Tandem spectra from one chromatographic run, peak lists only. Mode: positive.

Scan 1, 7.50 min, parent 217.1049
[x=158.0793; int=42 / x=174.9539; int=28 / x=217.1011; int=100]

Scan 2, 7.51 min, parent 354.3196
[x=90.0562; int=27 / x=129.0777; int=28 / x=131.0843; int=39 / x=161.1061; int=33 / x=187.1089; int=24 / x=265.2517; int=23 / x=331.2993; int=100 / x=333.3068; int=32 / x=349.3071; int=23 / x=354.3185; int=44]

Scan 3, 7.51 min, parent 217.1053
[x=133.9241; int=28 / x=145.0722; int=35 / x=158.0775; int=36 / x=167.8956; int=4 / x=174.0637; int=21 / x=176.0917; int=22 / x=177.1221; int=42 / x=181.1182; int=27 / x=214.1911; int=52 / x=217.1042; int=100]

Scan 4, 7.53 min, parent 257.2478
[x=89.0028; int=97 / x=95.0841; int=90 / x=103.0747; int=94 / x=139.9911; int=87 / x=148.0032; int=95 / x=172.9744; int=85 / x=216.1595; int=85 / x=226.9441; int=98 / x=251.9098; int=87 / x=251.9508; int=100]

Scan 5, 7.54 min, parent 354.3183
[x=103.0585; int=65 / x=131.0888; int=87 / x=149.0959; int=57 / x=206.8936; int=82 / x=216.9201; int=59 / x=331.3014; int=100 / x=332.3033; int=63 / x=332.9294; int=83 / x=339.2525; int=58 / x=352.3568; int=58]

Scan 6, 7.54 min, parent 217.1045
[x=162.8645; int=43 / x=172.9482; int=33 / x=217.1028; int=100]

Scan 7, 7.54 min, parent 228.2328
[x=90.9810; int=20 / x=101.0623; int=17 / x=114.9787; int=12 / x=115.9677; int=18 / x=187.1660; int=2 / x=187.9882; int=19 / x=209.1903; int=18 / x=228.2315; int=100]

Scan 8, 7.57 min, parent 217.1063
[x=135.9284; int=26 / x=157.9825; int=26 / x=158.0825; int=33 / x=163.1310; int=30 / x=174.9513; int=21 / x=175.0986; int=19 / x=194.9640; int=22 / x=200.1976; int=23 / x=202.0866; int=29 / x=217.1029; int=100]

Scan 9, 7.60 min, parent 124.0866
[x=123.0426; int=7 / x=123.0888; int=15 / x=123.9641; int=17 / x=124.0396; int=14 / x=124.0619; int=8 / x=124.0865; int=100]

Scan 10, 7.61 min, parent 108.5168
[x=98.0120; int=100 / x=100.5095; int=41]

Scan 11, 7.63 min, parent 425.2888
[x=140.0710; int=6 / x=218.0311; int=4 / x=232.9064; int=5 / x=282.1375; int=7 / x=317.1572; int=4 / x=345.2728; int=7 / x=381.3263; int=5 / x=422.8612; int=7 / x=423.2138; int=7 / x=425.2857; int=100]

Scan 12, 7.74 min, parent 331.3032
[x=75.0218; int=30 / x=99.1152; int=31 / x=107.0499; int=28 / x=186.9375; int=36 / x=213.1304; int=28 / x=271.2619; int=30 / x=292.2573; int=28 / x=313.2951; int=34 / x=329.2469; int=52 / x=331.3018; int=100]

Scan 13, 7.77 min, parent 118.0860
[x=108.9526; int=17 / x=111.0187; int=29 / x=118.0830; int=100]

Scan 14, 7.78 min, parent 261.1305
[x=96.0889; int=25 / x=101.0583; int=25 / x=119.0839; int=6 / x=174.1083; int=37 / x=200.1238; int=28 / x=213.9875; int=30 / x=241.9793; int=31 / x=243.2209; int=22 / x=243.8786; int=35 / x=261.1318; int=100]

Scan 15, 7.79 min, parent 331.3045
[x=78.0092; int=22 / x=90.0430; int=21 / x=95.0163; int=20 / x=113.0788; int=23 / x=149.1044; int=26 / x=172.0997; int=31 / x=173.1287; int=20 / x=271.2229; int=21 / x=329.2292; int=23 / x=331.3005; int=100]

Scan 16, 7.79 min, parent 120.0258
[x=98.9570; int=64 / x=111.0208; int=100 / x=112.0138; int=62]

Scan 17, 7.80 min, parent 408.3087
[x=147.0592; int=51 / x=165.1125; int=89 / x=178.1167; int=49 / x=212.1450; int=56 / x=221.1738; int=95 / x=236.1564; int=78 / x=250.1812; int=100 / x=266.1786; int=54 / x=310.9956; int=53 / x=387.2108; int=53]

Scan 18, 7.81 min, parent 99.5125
[x=97.0109; int=100 / x=98.0042; int=61]

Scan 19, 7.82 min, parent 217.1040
[x=156.8178; int=23 / x=199.0938; int=17 / x=201.1157; int=26 / x=217.1059; int=100]

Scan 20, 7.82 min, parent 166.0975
[x=107.0623; int=42 / x=109.0730; int=40 / x=124.0862; int=31 / x=125.0711; int=32 / x=125.1022; int=11 / x=147.0447; int=21 / x=147.1122; int=54 / x=148.0831; int=31 / x=166.0954; int=100]

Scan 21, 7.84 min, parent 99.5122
[x=88.0004; int=66 / x=97.0089; int=100]

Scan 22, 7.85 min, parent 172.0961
[x=87.0426; int=31 / x=116.9696; int=23 / x=128.0634; int=36 / x=130.9705; int=31 / x=131.9552; int=36 / x=135.9260; int=43 / x=153.9581; int=34 / x=154.9637; int=21 / x=155.9750; int=26 / x=172.0959; int=100]

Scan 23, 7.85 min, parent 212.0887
[x=102.0519; int=56 / x=112.0832; int=36 / x=130.0865; int=100 / x=152.9706; int=46 / x=153.0665; int=40 / x=153.9384; int=42 / x=170.0896; int=39 / x=195.1235; int=39 / x=199.1049; int=31 / x=212.0913; int=95]

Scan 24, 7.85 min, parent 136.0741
[x=103.0121; int=100]

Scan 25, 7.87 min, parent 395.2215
[x=131.0001; int=87 / x=177.0023; int=80 / x=185.0144; int=59 / x=190.0079; int=65 / x=313.1651; int=67 / x=331.1703; int=56 / x=349.1895; int=60 / x=353.2826; int=71 / x=367.1948; int=60 / x=372.2052; int=100]

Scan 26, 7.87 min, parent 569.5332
[x=227.2197; int=12 / x=257.2288; int=11 / x=267.2433; int=13 / x=317.2568; int=12 / x=420.3712; int=14 / x=450.8920; int=12 / x=515.4445; int=12 / x=536.9857; int=13 / x=537.9950; int=12 / x=569.5299; int=100]

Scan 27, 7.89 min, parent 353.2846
[x=107.0540; int=23 / x=114.0788; int=31 / x=127.0943; int=22 / x=155.0156; int=27 / x=255.2177; int=23 / x=272.9213; int=23 / x=294.0852; int=23 / x=331.3022; int=51 / x=332.3036; int=23 / x=353.2841; int=100]

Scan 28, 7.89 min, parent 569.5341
[x=103.0545; int=14 / x=115.9634; int=8 / x=135.0791; int=8 / x=167.0928; int=8 / x=312.1534; int=8 / x=317.2651; int=7 / x=505.1653; int=9 / x=518.9980; int=8 / x=551.5151; int=8 / x=569.5315; int=100]

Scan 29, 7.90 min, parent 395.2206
[x=149.0377; int=52 / x=170.9930; int=61 / x=173.0096; int=56 / x=285.1273; int=53 / x=331.1773; int=59 / x=349.1870; int=100 / x=367.1997; int=56 / x=372.2004; int=87 / x=374.1992; int=50 / x=379.3065; int=53]

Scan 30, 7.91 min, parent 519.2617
[x=118.0925; int=8 / x=240.0874; int=8 / x=268.9848; int=6 / x=312.0833; int=7 / x=337.9137; int=7 / x=359.2790; int=6 / x=381.3264; int=7 / x=516.3953; int=12 / x=517.3550; int=8 / x=519.2581; int=100]

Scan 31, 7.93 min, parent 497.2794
[x=124.0460; int=14 / x=170.0714; int=17 / x=254.0947; int=14 / x=285.1742; int=15 / x=318.9475; int=16 / x=399.4081; int=16 / x=441.2125; int=15 / x=477.8126; int=14 / x=479.3870; int=16 / x=497.2741; int=100]

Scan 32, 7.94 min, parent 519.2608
[x=191.0973; int=20 / x=196.0758; int=21 / x=342.1990; int=21 / x=479.3043; int=21 / x=498.3567; int=25 / x=501.3256; int=20 / x=516.3911; int=34 / x=517.1157; int=21 / x=517.3962; int=33 / x=519.2563; int=100]

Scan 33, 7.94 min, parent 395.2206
[x=140.9641; int=56 / x=192.9181; int=48 / x=199.0011; int=52 / x=225.8822; int=49 / x=295.1259; int=62 / x=349.1856; int=62 / x=351.1951; int=48 / x=367.2004; int=98 / x=373.2253; int=58 / x=393.2935; int=100]

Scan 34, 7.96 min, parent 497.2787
[x=127.1481; int=61 / x=173.0946; int=47 / x=173.1495; int=48 / x=233.1521; int=48 / x=268.1142; int=57 / x=324.9578; int=47 / x=408.2205; int=46 / x=451.3606; int=62 / x=495.3302; int=57 / x=497.2821; int=100]

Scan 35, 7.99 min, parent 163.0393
[x=117.9607; int=90 / x=119.0471; int=36 / x=163.0398; int=100]

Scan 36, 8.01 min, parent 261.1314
[x=111.0920; int=22 / x=126.9186; int=20 / x=146.1036; int=31 / x=160.1135; int=28 / x=172.0944; int=27 / x=201.1945; int=31 / x=204.9822; int=41 / x=236.9007; int=20 / x=259.0974; int=31 / x=261.1312; int=100]

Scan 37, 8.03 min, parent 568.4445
[x=165.0843; int=82 / x=254.1074; int=92 / x=269.2979; int=72 / x=285.2750; int=92 / x=306.8167; int=83 / x=357.1381; int=90 / x=370.2014; int=83 / x=503.4020; int=90 / x=551.4033; int=86 / x=568.4399; int=100]

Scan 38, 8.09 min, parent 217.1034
[x=87.0407; int=24 / x=150.0636; int=22 / x=155.0701; int=20 / x=158.0575; int=21 / x=158.0775; int=22 / x=160.0883; int=20 / x=174.0690; int=19 / x=174.9540; int=21 / x=189.7832; int=8 / x=217.1037; int=100]

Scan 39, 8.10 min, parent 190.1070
[x=87.0439; int=100 / x=118.9473; int=77 / x=119.9533; int=75 / x=130.0841; int=67 / x=131.0843; int=68 / x=144.0253; int=78 / x=153.1304; int=59 / x=165.9564; int=60 / x=172.9456; int=85 / x=174.1083; int=60]

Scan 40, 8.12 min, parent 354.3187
[x=99.0640; int=23 / x=117.0729; int=45 / x=125.0799; int=24 / x=127.0710; int=31 / x=313.2896; int=32 / x=314.3032; int=24 / x=331.3011; int=100 / x=331.7625; int=24 / x=349.3228; int=31 / x=354.3174; int=93]

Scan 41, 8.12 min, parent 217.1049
[x=106.0854; int=24 / x=133.9724; int=21 / x=135.9261; int=37 / x=151.9324; int=26 / x=158.0850; int=22 / x=158.9861; int=23 / x=173.1182; int=23 / x=200.1414; int=26 / x=217.1032; int=100]

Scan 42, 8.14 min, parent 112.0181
[x=79.9969; int=57 / x=88.0041; int=70 / x=97.0089; int=72 / x=100.0142; int=100 / x=100.0894; int=13 / x=100.1252; int=19 / x=100.9524; int=54 / x=102.0098; int=86 / x=107.0109; int=61 / x=109.0174; int=80]

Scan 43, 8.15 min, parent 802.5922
[x=184.9750; int=32 / x=255.2718; int=32 / x=269.8168; int=29 / x=296.0727; int=42 / x=369.1847; int=32 / x=389.3180; int=29 / x=510.7784; int=36 / x=557.3007; int=34 / x=620.4789; int=31 / x=802.5890; int=100]

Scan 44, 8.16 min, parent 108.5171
[x=99.5104; int=59 / x=100.5095; int=11 / x=108.5179; int=100]

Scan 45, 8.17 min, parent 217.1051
[x=144.0993; int=16 / x=156.1786; int=15 / x=158.0849; int=66 / x=176.9951; int=11 / x=188.1054; int=30 / x=195.9617; int=15 / x=217.1030; int=100]

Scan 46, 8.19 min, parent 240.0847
[x=95.0840; int=28 / x=124.1168; int=17 / x=125.0732; int=33 / x=140.0733; int=32 / x=158.0822; int=33 / x=172.0959; int=100 / x=172.1204; int=28 / x=216.9287; int=18 / x=233.9632; int=24 / x=240.0840; int=70]

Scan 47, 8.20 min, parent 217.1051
[x=87.0444; int=14 / x=116.0041; int=15 / x=135.9190; int=13 / x=137.9732; int=14 / x=168.9662; int=21 / x=172.0969; int=16 / x=183.0952; int=24 / x=194.9666; int=16 / x=201.1099; int=24 / x=217.1024; int=100]

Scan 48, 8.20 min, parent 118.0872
[x=99.9541; int=9 / x=111.9779; int=17 / x=114.9786; int=16 / x=118.0854; int=100]

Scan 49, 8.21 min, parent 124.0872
[x=83.0608; int=8 / x=124.0860; int=100]

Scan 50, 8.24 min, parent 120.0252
[x=91.5032; int=44 / x=95.0782; int=25 / x=99.2182; int=5 / x=99.5114; int=26 / x=100.5094; int=56 / x=108.5152; int=51 / x=109.5122; int=100 / x=118.0319; int=29]

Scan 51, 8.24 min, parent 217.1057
[x=80.9474; int=11 / x=80.9653; int=11 / x=101.0563; int=10 / x=113.9620; int=13 / x=133.9286; int=8 / x=148.9308; int=13 / x=158.0810; int=19 / x=177.0664; int=13 / x=202.0921; int=15 / x=217.1059; int=100]

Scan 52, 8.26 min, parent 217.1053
[x=87.0463; int=24 / x=90.9715; int=23 / x=110.0990; int=21 / x=136.0420; int=22 / x=136.8431; int=24 / x=149.1081; int=19 / x=158.0825; int=29 / x=174.0690; int=20 / x=189.0893; int=18 / x=217.1070; int=100]

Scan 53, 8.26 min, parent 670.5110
[x=117.0923; int=77 / x=136.9873; int=81 / x=176.1419; int=84 / x=177.1113; int=78 / x=390.2586; int=69 / x=404.2261; int=70 / x=509.2665; int=72 / x=555.1489; int=69 / x=668.4697; int=60 / x=670.5074; int=100]

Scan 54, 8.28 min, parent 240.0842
[x=85.0988; int=40 / x=87.0445; int=56 / x=158.0776; int=28 / x=172.0949; int=100 / x=173.0998; int=33 / x=200.0150; int=21 / x=224.9691; int=43 / x=240.0836; int=66]

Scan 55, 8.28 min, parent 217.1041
[x=101.0564; int=26 / x=133.9236; int=16 / x=135.0677; int=18 / x=158.0751; int=15 / x=158.0968; int=14 / x=163.0880; int=4 / x=172.0946; int=13 / x=174.9515; int=10 / x=217.1046; int=100]

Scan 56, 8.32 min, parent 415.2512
[x=148.9870; int=100 / x=149.0111; int=16 / x=150.9881; int=23 / x=171.1179; int=16 / x=258.0012; int=13 / x=310.8380; int=16 / x=355.7834; int=13 / x=398.4238; int=18 / x=410.2195; int=13 / x=413.2084; int=13]

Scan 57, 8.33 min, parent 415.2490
[x=126.8693; int=52 / x=145.0985; int=48 / x=148.9869; int=100 / x=150.9855; int=37 / x=167.1185; int=42 / x=172.0943; int=45 / x=183.0737; int=44 / x=237.2159; int=36 / x=392.2023; int=39 / x=400.0759; int=44]

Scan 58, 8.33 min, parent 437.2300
[x=81.0190; int=15 / x=90.9734; int=17 / x=174.9881; int=15 / x=177.1141; int=22 / x=185.0074; int=19 / x=214.0980; int=19 / x=278.0884; int=14 / x=374.1925; int=15 / x=421.3745; int=16 / x=437.2293; int=100]

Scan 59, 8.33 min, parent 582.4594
[x=173.0214; int=29 / x=193.1114; int=29 / x=201.8577; int=24 / x=302.1373; int=32 / x=335.0183; int=26 / x=437.2226; int=25 / x=451.0271; int=29 / x=524.3921; int=27 / x=537.4485; int=29 / x=582.4538; int=100]

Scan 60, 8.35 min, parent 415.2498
[x=109.0979; int=25 / x=124.1168; int=25 / x=148.9858; int=100 / x=166.9969; int=24 / x=178.8778; int=25 / x=301.1326; int=23 / x=310.8341; int=26 / x=315.0859; int=23 / x=396.4156; int=27 / x=415.2448; int=29]

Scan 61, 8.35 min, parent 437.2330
[x=115.0810; int=16 / x=133.0833; int=18 / x=184.9857; int=17 / x=252.8635; int=11 / x=277.0583; int=18 / x=372.2044; int=11 / x=419.0882; int=15 / x=419.3325; int=14 / x=432.1461; int=11 / x=437.2296; int=100]

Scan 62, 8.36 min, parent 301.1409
[x=136.0767; int=78 / x=205.0135; int=68 / x=210.8814; int=50 / x=220.8729; int=45 / x=277.0385; int=54 / x=282.1408; int=100 / x=282.2577; int=63 / x=283.1970; int=72 / x=284.8017; int=47 / x=299.2623; int=58]

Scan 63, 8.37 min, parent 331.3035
[x=91.0531; int=25 / x=97.0442; int=26 / x=99.0602; int=23 / x=102.0459; int=23 / x=117.0729; int=21 / x=145.1009; int=46 / x=149.0668; int=25 / x=149.0959; int=22 / x=314.3067; int=36 / x=331.2998; int=100]

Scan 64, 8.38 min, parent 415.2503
[x=148.9869; int=100 / x=150.9793; int=32 / x=172.0657; int=29 / x=190.0134; int=29 / x=191.0314; int=38 / x=257.0216; int=25 / x=271.1737; int=27 / x=295.1055; int=26 / x=413.1597; int=30 / x=415.2496; int=88]

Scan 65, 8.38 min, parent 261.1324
[x=149.1324; int=38 / x=151.0491; int=20 / x=155.9899; int=28 / x=167.0800; int=34 / x=200.1273; int=21 / x=208.8943; int=35 / x=221.1153; int=19 / x=224.9630; int=29 / x=243.2272; int=16 / x=261.1306; int=100]

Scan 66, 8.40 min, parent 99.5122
[x=88.0023; int=81 / x=97.0103; int=89 / x=99.5110; int=100]

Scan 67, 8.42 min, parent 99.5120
[x=78.9991; int=39 / x=80.9385; int=7 / x=88.0041; int=43 / x=97.0083; int=100]

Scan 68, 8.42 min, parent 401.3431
[x=157.9975; int=74 / x=161.0986; int=66 / x=179.0082; int=67 / x=197.1268; int=67 / x=209.0840; int=71 / x=365.3179; int=100 / x=366.7747; int=87 / x=377.7737; int=76 / x=379.2798; int=74 / x=384.3290; int=99]

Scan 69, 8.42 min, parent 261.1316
[x=86.0624; int=23 / x=159.1114; int=22 / x=171.1335; int=24 / x=196.0871; int=17 / x=200.1273; int=16 / x=201.0677; int=30 / x=210.8815; int=20 / x=226.0885; int=24 / x=245.0256; int=17 / x=261.1298; int=100]

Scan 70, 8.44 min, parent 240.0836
[x=82.9413; int=16 / x=116.0791; int=23 / x=133.0879; int=21 / x=137.1316; int=20 / x=158.0805; int=43 / x=172.0958; int=100 / x=177.1088; int=28 / x=195.1222; int=19 / x=201.0113; int=11]

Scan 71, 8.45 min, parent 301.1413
[x=113.1063; int=41 / x=133.0994; int=45 / x=143.1012; int=44 / x=146.0651; int=47 / x=174.9960; int=43 / x=177.0982; int=69 / x=216.9200; int=54 / x=283.1870; int=48 / x=285.2748; int=50 / x=301.1409; int=100]

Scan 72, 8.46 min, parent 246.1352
[x=101.0603; int=42 / x=124.0903; int=53 / x=168.9326; int=69 / x=172.0981; int=100 / x=173.0920; int=47 / x=186.1062; int=60 / x=187.1143; int=36 / x=188.0863; int=53 / x=199.1049; int=48 / x=246.1371; int=51]

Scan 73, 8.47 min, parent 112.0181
[x=78.9973; int=53 / x=97.0079; int=36 / x=98.0061; int=45 / x=98.9590; int=28 / x=100.0130; int=100 / x=101.0803; int=47 / x=106.0158; int=49 / x=109.0189; int=70 / x=110.0156; int=88]

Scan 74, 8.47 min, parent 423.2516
[x=189.0019; int=58 / x=343.1889; int=40 / x=359.2231; int=55 / x=365.1355; int=45 / x=377.2220; int=58 / x=395.2299; int=100 / x=396.2309; int=61 / x=397.2238; int=52 / x=400.2375; int=60 / x=402.2207; int=40]

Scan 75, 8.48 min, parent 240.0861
[x=80.9438; int=25 / x=87.0426; int=45 / x=158.0874; int=39 / x=172.0951; int=100 / x=182.0879; int=29 / x=189.1675; int=32 / x=207.0995; int=34 / x=223.1478; int=30 / x=238.1507; int=25 / x=240.0839; int=84]

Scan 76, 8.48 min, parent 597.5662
[x=77.0063; int=9 / x=111.1234; int=10 / x=164.9234; int=10 / x=194.1127; int=8 / x=221.1389; int=9 / x=233.0034; int=9 / x=280.2740; int=9 / x=296.3335; int=8 / x=331.2991; int=8 / x=597.5593; int=100]

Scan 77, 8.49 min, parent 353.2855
[x=85.0437; int=25 / x=99.0624; int=23 / x=131.0921; int=26 / x=239.1673; int=30 / x=309.1822; int=25 / x=313.2890; int=31 / x=331.3032; int=69 / x=332.2986; int=34 / x=351.2450; int=44 / x=353.2821; int=100]

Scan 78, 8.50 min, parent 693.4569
[x=155.0553; int=22 / x=211.0911; int=19 / x=215.0270; int=16 / x=244.1692; int=17 / x=300.0711; int=19 / x=505.3480; int=17 / x=578.1267; int=17 / x=622.4414; int=19 / x=691.5005; int=18 / x=693.4543; int=100]

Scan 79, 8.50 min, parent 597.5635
[x=102.0680; int=22 / x=143.0940; int=21 / x=226.9411; int=18 / x=280.2641; int=19 / x=343.2406; int=19 / x=432.0140; int=18 / x=506.5703; int=25 / x=579.5568; int=21 / x=583.4541; int=21 / x=597.5636; int=100]

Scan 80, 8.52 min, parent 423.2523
[x=109.0503; int=40 / x=158.9937; int=37 / x=161.0003; int=29 / x=170.9905; int=29 / x=181.0514; int=39 / x=341.1979; int=28 / x=361.2077; int=27 / x=395.2274; int=33 / x=397.2262; int=46 / x=400.2352; int=100]

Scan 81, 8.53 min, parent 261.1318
[x=164.1305; int=23 / x=165.1661; int=19 / x=185.1021; int=13 / x=186.1124; int=11 / x=187.1090; int=8 / x=192.8713; int=11 / x=215.1203; int=21 / x=232.1244; int=15 / x=246.0973; int=9 / x=261.1312; int=100]

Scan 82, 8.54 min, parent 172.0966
[x=87.0448; int=63 / x=95.9896; int=56 / x=116.9717; int=38 / x=140.9761; int=35 / x=148.9747; int=40 / x=153.9459; int=60 / x=172.0946; int=100]

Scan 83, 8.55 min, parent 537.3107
[x=103.0364; int=20 / x=171.1387; int=26 / x=182.0693; int=22 / x=184.8846; int=21 / x=217.0110; int=25 / x=254.1202; int=25 / x=442.9286; int=21 / x=482.4346; int=25 / x=532.6967; int=30 / x=537.3081; int=100]

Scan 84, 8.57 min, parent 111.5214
[x=88.0042; int=100 / x=94.0673; int=43 / x=97.0066; int=44 / x=99.9483; int=30 / x=100.0151; int=59 / x=101.0084; int=56 / x=106.0118; int=60 / x=109.0171; int=51 / x=109.0586; int=31 / x=110.0136; int=65]

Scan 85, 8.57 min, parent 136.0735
[x=97.0717; int=37 / x=117.9593; int=100 / x=123.0650; int=31 / x=136.0768; int=58]

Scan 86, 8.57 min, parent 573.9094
[x=89.0648; int=87 / x=99.1134; int=79 / x=135.0954; int=84 / x=140.0665; int=100 / x=243.1591; int=79 / x=295.1467; int=81 / x=301.2192; int=83 / x=550.6944; int=81 / x=565.8751; int=78 / x=571.4405; int=81]

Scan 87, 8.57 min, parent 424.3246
[x=159.1166; int=40 / x=173.0047; int=37 / x=177.0032; int=34 / x=205.1532; int=38 / x=233.1706; int=34 / x=256.0793; int=39 / x=271.9831; int=39 / x=302.8084; int=36 / x=395.2214; int=100 / x=424.3262; int=89]

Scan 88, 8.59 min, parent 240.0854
[x=137.0922; int=21 / x=141.1414; int=27 / x=156.9923; int=38 / x=158.0751; int=22 / x=161.0962; int=25 / x=172.0946; int=72 / x=177.1170; int=19 / x=184.2108; int=21 / x=205.1874; int=16 / x=240.0845; int=100]

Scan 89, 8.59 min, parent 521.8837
[x=117.0859; int=70 / x=130.1529; int=75 / x=196.0789; int=57 / x=214.1535; int=66 / x=263.1710; int=72 / x=301.7129; int=60 / x=360.4182; int=63 / x=381.3232; int=100 / x=506.3462; int=64 / x=513.8801; int=63]

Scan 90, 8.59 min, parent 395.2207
[x=126.0379; int=72 / x=144.9910; int=62 / x=174.9857; int=64 / x=211.0954; int=75 / x=214.0401; int=64 / x=225.0854; int=61 / x=329.2380; int=100 / x=350.3450; int=79 / x=355.2926; int=72 / x=367.1902; int=73]

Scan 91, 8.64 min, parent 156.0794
[x=83.0482; int=38 / x=85.9389; int=26 / x=115.9625; int=42 / x=156.0785; int=100]

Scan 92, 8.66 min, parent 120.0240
[x=97.0110; int=100 / x=98.0062; int=78 / x=102.1003; int=84]

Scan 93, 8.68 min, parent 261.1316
[x=90.9754; int=26 / x=157.9851; int=15 / x=176.9926; int=25 / x=194.0825; int=17 / x=205.0393; int=14 / x=208.8801; int=16 / x=216.1158; int=18 / x=243.2304; int=17 / x=248.9936; int=17 / x=261.1324; int=100]

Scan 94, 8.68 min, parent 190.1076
[x=87.0445; int=15 / x=109.0731; int=15 / x=120.9483; int=15 / x=130.0871; int=16 / x=130.9638; int=15 / x=147.9574; int=18 / x=149.0912; int=18 / x=150.1003; int=18 / x=162.0842; int=21 / x=190.1043; int=100]

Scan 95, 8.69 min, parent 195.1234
[x=80.9475; int=38 / x=109.0420; int=36 / x=151.1054; int=100 / x=154.1458; int=27 / x=177.1010; int=76 / x=178.1024; int=55 / x=180.0764; int=78]

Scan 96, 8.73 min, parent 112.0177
[x=89.0009; int=80 / x=94.9446; int=77 / x=97.0070; int=83 / x=98.0081; int=100 / x=99.0876; int=68 / x=100.0357; int=100 / x=101.0080; int=85 / x=106.0097; int=69 / x=106.9718; int=28 / x=110.0156; int=81]

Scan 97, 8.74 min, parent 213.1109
[x=95.0880; int=22 / x=129.0461; int=50 / x=169.0852; int=46 / x=170.9463; int=32 / x=191.9474; int=23 / x=195.1167; int=58 / x=196.1344; int=31 / x=199.1134; int=28 / x=213.1103; int=100]

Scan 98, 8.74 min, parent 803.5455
[x=128.1512; int=51 / x=184.8939; int=44 / x=281.0468; int=57 / x=387.2458; int=45 / x=395.3504; int=56 / x=413.2661; int=100 / x=413.3023; int=50 / x=575.3864; int=52 / x=663.1451; int=56 / x=800.5632; int=54]

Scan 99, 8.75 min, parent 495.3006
[x=102.0741; int=42 / x=191.1359; int=41 / x=239.1459; int=43 / x=285.8395; int=58 / x=319.1715; int=39 / x=361.9367; int=41 / x=362.9207; int=45 / x=366.0632; int=39 / x=454.3731; int=42 / x=495.2944; int=100]

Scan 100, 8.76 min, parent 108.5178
[x=98.9570; int=51 / x=99.5096; int=100]

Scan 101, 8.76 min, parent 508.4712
[x=80.9493; int=49 / x=172.0971; int=58 / x=257.0154; int=52 / x=263.2644; int=40 / x=280.2579; int=100 / x=298.2725; int=42 / x=301.1397; int=39 / x=306.8970; int=45 / x=327.2304; int=44 / x=508.4666; int=77]

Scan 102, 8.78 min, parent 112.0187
[x=86.9444; int=38 / x=88.0005; int=44 / x=91.0076; int=43 / x=97.0247; int=46 / x=100.0112; int=54 / x=101.0104; int=100 / x=102.0099; int=61 / x=106.0159; int=49 / x=109.0186; int=71 / x=110.0157; int=54]

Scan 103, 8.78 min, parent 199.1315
[x=108.0416; int=16 / x=137.9594; int=24 / x=140.9525; int=19 / x=153.1626; int=21 / x=156.9847; int=26 / x=162.9611; int=21 / x=180.1138; int=22 / x=183.1627; int=8 / x=199.1314; int=100]

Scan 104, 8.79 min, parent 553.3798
[x=184.8886; int=27 / x=243.1820; int=38 / x=254.9703; int=34 / x=310.8345; int=26 / x=518.9713; int=26 / x=527.9891; int=60 / x=528.9868; int=26 / x=550.6406; int=40 / x=551.6318; int=56 / x=553.3773; int=100]

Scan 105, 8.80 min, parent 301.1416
[x=141.1318; int=21 / x=175.1091; int=25 / x=201.1777; int=23 / x=246.2344; int=20 / x=283.1778; int=16 / x=285.1474; int=20 / x=299.1751; int=22 / x=299.2074; int=17 / x=299.3416; int=19 / x=301.1425; int=100]

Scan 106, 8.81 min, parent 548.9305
[x=115.1109; int=79 / x=129.0552; int=59 / x=258.8223; int=53 / x=368.2610; int=53 / x=405.3739; int=57 / x=445.3163; int=65 / x=505.7688; int=64 / x=527.9870; int=100 / x=528.4791; int=74 / x=540.4077; int=60]

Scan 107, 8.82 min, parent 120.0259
[x=104.0275; int=85 / x=115.9613; int=71 / x=116.9524; int=100 / x=117.9737; int=45]

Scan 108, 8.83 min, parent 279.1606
[x=149.0206; int=98 / x=167.0569; int=94 / x=175.0881; int=81 / x=180.9362; int=98 / x=207.1052; int=84 / x=233.1309; int=100 / x=233.9025; int=91 / x=234.1002; int=75 / x=239.1611; int=93 / x=279.1602; int=94]

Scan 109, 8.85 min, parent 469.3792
[x=129.9875; int=31 / x=149.0234; int=24 / x=172.0952; int=88 / x=196.9987; int=26 / x=282.1347; int=24 / x=400.2317; int=26 / x=408.8079; int=29 / x=466.5393; int=26 / x=467.4113; int=27 / x=469.3755; int=100]

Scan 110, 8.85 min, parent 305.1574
[x=80.9458; int=35 / x=101.0645; int=57 / x=160.9878; int=35 / x=234.9286; int=36 / x=235.8955; int=37 / x=258.8227; int=33 / x=262.9035; int=38 / x=282.9300; int=33 / x=303.2100; int=32 / x=305.1591; int=100]

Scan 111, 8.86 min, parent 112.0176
[x=83.0591; int=82 / x=88.0024; int=100 / x=97.0112; int=64 / x=98.0068; int=60 / x=99.0086; int=49 / x=101.0105; int=40 / x=106.0201; int=44 / x=107.0131; int=46 / x=109.0192; int=44 / x=110.0116; int=44]

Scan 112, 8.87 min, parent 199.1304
[x=80.9475; int=21 / x=106.0630; int=22 / x=153.9682; int=17 / x=153.9904; int=23 / x=158.9637; int=12 / x=199.1297; int=100]

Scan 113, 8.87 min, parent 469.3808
[x=80.9458; int=20 / x=162.9917; int=21 / x=172.0920; int=25 / x=173.1487; int=31 / x=228.9674; int=24 / x=254.1071; int=27 / x=308.0511; int=20 / x=431.0772; int=23 / x=433.3089; int=25 / x=469.3783; int=100]

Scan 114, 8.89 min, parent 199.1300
[x=107.0808; int=17 / x=135.9701; int=6 / x=140.0734; int=25 / x=161.1036; int=8 / x=168.1043; int=22 / x=182.1335; int=15 / x=182.9662; int=23 / x=183.0576; int=19 / x=186.1150; int=16 / x=199.1299; int=100]

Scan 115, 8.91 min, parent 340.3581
[x=171.0763; int=50 / x=190.9929; int=34 / x=198.9704; int=27 / x=203.0486; int=27 / x=245.0910; int=35 / x=266.3050; int=33 / x=267.1979; int=28 / x=334.1349; int=33 / x=338.1696; int=34 / x=340.3549; int=100]

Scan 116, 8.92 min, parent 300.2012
[x=177.1168; int=85 / x=211.1313; int=83 / x=215.0182; int=73 / x=216.1245; int=92 / x=252.8636; int=76 / x=265.1805; int=100 / x=268.9685; int=73 / x=281.2506; int=75 / x=283.1697; int=88 / x=298.1699; int=81]

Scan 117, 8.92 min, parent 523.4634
[x=133.0834; int=18 / x=156.9473; int=19 / x=159.0112; int=27 / x=188.1000; int=26 / x=254.0980; int=25 / x=342.7841; int=19 / x=381.3279; int=100 / x=382.3359; int=31 / x=483.4218; int=26 / x=507.4109; int=19]

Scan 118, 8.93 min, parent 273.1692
[x=160.0833; int=98 / x=173.1156; int=90 / x=216.1537; int=84 / x=230.1449; int=79 / x=231.1078; int=84 / x=231.8549; int=29 / x=237.9514; int=100 / x=238.0956; int=74 / x=252.0834; int=72]

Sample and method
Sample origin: Homo sapiens
Instrument: maXis
Study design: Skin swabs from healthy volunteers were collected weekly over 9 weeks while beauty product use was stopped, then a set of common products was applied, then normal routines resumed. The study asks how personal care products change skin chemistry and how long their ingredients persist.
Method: C18 positive ESI, maXis Q-TOF
Title: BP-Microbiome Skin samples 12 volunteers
